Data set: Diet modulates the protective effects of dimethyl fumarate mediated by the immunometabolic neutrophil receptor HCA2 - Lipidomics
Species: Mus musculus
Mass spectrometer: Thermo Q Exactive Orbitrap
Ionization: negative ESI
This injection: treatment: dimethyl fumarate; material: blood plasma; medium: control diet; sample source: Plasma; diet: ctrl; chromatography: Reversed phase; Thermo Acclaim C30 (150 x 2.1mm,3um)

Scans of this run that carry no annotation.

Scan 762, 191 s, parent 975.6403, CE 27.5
91.9733[0.25]  91.9794[0.13]  120.9048[0.06]  255.2331[1.00]  310.0473[0.07]  397.1001[0.07]  474.2708[0.06]  480.3116[0.34]

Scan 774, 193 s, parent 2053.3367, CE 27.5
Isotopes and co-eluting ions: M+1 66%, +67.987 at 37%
217.6930[0.04]  224.0699[0.05]  255.2331[0.55]  256.2389[0.05]  281.2484[0.23]  335.4435[0.05]  480.3094[1.00]  481.3156[0.18]  506.3249[0.36]  1598.5717[0.06]

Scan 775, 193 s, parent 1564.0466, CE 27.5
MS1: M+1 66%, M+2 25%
148.2512[0.07]  153.3198[0.06]  175.8843[0.07]  202.8574[0.07]  205.6954[0.06]  255.2331[0.62]  288.2930[0.29]  291.1948[0.09]  480.3107[1.00]  513.3693[0.55]

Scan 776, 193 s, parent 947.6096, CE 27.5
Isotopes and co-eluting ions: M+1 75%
91.9747[0.10]  196.0382[0.09]  255.2333[1.00]  452.2793[0.51]

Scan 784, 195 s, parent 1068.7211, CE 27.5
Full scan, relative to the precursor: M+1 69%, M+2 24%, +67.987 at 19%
91.9756[0.06]  224.0705[0.18]  242.0803[0.05]  255.2334[0.79]  287.2857[0.05]  288.2927[0.88]  480.3101[0.99]  513.3688[1.00]  925.1451[0.04]

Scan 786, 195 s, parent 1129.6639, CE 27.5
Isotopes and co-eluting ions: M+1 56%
91.9765[0.09]  112.9869[1.00]  119.0596[0.06]  281.2481[0.12]  383.2939[0.06]  391.8401[0.06]  480.3094[0.13]  506.3253[0.12]

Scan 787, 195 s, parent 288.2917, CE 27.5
51.4582[0.02]  51.6104[0.03]  72.5933[0.03]  72.7925[0.03]  82.2579[0.03]  84.4641[0.03]  90.3023[0.03]  91.9768[0.24]  110.4629[0.03]  129.2313[0.03]  288.2926[1.00]

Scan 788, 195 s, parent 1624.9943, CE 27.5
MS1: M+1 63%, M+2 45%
112.9869[1.00]  134.7287[0.31]  143.3949[0.33]  223.1850[0.41]  244.0860[0.34]  356.1949[0.43]  462.2000[0.45]  465.9212[0.44]  473.2634[0.41]  480.3099[0.49]  499.2603[0.50]  761.7911[0.49]  860.8608[0.54]  874.6789[0.57]  937.6810[0.55]  1127.8782[0.54]  1217.2382[0.56]  1261.4757[0.65]

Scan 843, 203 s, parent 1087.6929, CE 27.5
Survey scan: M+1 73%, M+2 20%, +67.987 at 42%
91.9760[0.11]  224.0702[0.05]  281.2487[0.92]  506.3254[1.00]  689.0059[0.05]  819.5561[0.05]

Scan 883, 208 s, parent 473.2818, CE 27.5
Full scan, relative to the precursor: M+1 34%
91.9766[0.13]  258.0384[0.08]  371.3057[0.06]  380.7499[0.09]  430.4683[0.07]  473.2823[1.00]

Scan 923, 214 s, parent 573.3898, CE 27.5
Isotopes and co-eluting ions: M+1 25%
53.0732[0.05]  91.9773[0.15]  105.0112[0.07]  152.8223[0.06]  162.0954[0.07]  224.0714[0.09]  288.2927[1.00]  288.6991[0.09]  337.4051[0.07]  446.7933[0.08]  513.3674[0.38]

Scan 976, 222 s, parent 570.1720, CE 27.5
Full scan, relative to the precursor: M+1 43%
59.9925[0.20]  91.9770[0.67]  126.8498[0.23]  453.9615[0.26]  511.1572[1.00]  526.1849[0.58]

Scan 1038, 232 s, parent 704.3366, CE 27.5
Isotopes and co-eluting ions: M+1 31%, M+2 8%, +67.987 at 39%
55.0606[0.36]  70.9168[0.39]  91.9731[1.00]  91.9785[0.88]  112.9868[0.85]  219.2697[0.45]  322.9829[0.60]  528.4653[0.47]  536.7968[0.49]

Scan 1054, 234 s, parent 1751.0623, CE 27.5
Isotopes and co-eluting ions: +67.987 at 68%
121.4616[0.45]  133.3815[0.56]  188.4195[0.64]  202.7017[0.67]  203.8507[0.62]  221.4210[0.65]  238.4743[0.72]  283.2665[0.77]  509.3295[1.00]

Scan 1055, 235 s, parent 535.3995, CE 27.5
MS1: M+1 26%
91.9772[0.30]  167.1881[0.11]  201.1144[0.23]  309.2815[0.21]  310.2833[0.87]  313.2386[1.00]  387.0298[0.14]  491.5583[0.14]  535.4010[0.47]

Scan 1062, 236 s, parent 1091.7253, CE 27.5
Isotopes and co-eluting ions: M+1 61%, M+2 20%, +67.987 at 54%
224.0696[0.06]  283.2643[1.00]  508.3405[0.71]

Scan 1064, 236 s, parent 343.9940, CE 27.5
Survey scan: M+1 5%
72.0904[0.14]  77.0206[0.13]  78.0888[0.13]  91.9756[0.24]  103.9211[0.29]  158.9638[0.21]  227.9835[0.34]  245.9958[0.21]  256.0154[0.57]  300.0052[1.00]  325.1911[0.15]  343.9952[0.86]

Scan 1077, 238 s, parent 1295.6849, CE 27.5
91.9722[0.40]  91.9780[0.36]  108.9385[0.19]  112.9870[1.00]  149.9351[0.17]  231.7592[0.16]  310.3832[0.17]  629.3958[0.20]  1155.4305[0.22]

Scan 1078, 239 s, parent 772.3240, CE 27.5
91.9738[1.00]  139.0619[0.26]  205.0349[0.33]  242.0161[0.29]

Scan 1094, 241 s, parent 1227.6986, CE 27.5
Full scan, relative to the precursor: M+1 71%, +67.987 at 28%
91.9713[0.10]  91.9775[0.29]  112.9872[1.00]  261.3210[0.04]  325.2247[0.04]  419.1273[0.04]  508.3414[0.06]

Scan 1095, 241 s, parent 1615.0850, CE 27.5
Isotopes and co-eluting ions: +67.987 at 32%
224.0694[0.05]  283.2644[0.69]  508.3410[1.00]

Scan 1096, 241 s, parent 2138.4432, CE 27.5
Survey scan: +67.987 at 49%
283.2643[0.61]  284.2684[0.06]  508.3409[1.00]  509.3455[0.14]

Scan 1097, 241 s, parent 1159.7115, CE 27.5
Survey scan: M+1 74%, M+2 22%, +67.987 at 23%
91.9750[0.17]  112.9872[1.00]  283.2646[0.15]  508.3401[0.19]

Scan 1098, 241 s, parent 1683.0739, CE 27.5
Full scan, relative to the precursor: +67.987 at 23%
137.1173[0.08]  147.6762[0.07]  157.1524[0.09]  208.6765[0.08]  212.2261[0.09]  283.2650[0.70]  301.9397[0.10]  305.3187[0.10]  427.1657[0.11]  508.3415[1.00]  510.9513[0.14]  819.4260[0.16]  948.9897[0.13]

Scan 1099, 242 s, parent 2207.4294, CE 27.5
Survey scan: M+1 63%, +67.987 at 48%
283.2641[0.58]  284.2703[0.07]  317.8238[0.05]  345.0985[0.05]  462.9988[0.07]  491.2361[0.06]  508.3413[1.00]  509.3433[0.11]  535.2214[0.05]  598.3453[0.06]  667.4308[0.05]  837.0804[0.06]

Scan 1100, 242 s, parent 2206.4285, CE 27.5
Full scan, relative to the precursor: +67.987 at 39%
272.5264[0.08]  283.2652[0.48]  508.3407[1.00]  577.7924[0.11]  656.5981[0.12]

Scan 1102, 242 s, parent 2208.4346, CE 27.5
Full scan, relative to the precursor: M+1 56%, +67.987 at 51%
210.3733[0.05]  213.7655[0.05]  217.8489[0.05]  231.0844[0.05]  274.6086[0.05]  283.2646[0.56]  284.2683[0.16]  369.5006[0.06]  380.1736[0.06]  508.3411[1.00]  509.2769[0.09]  509.3430[0.29]  786.0825[0.07]  880.6867[0.08]  945.7396[0.08]  1023.5583[0.08]  1197.5647[0.08]

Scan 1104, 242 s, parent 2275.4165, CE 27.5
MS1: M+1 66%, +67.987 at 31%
160.0424[0.19]  223.4864[0.21]  234.9341[0.23]  283.2650[0.70]  381.0769[0.22]  508.3414[1.00]  545.3478[0.27]  576.8108[0.31]  2185.0247[0.37]

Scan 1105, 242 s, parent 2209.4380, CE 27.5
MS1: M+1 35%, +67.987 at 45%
202.3373[0.08]  214.9180[0.09]  215.0264[0.10]  277.3251[0.11]  283.2638[0.57]  284.2675[0.23]  333.3866[0.10]  508.3404[1.00]  509.3444[0.40]  864.4426[0.13]  896.2366[0.15]  1408.1576[0.14]

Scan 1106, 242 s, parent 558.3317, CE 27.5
51.0069[0.04]  57.9436[0.05]  68.0878[0.05]  91.9723[0.13]  91.9784[0.21]  224.0699[0.10]  283.2645[1.00]  367.9696[0.06]  476.9159[0.06]  508.3415[0.28]
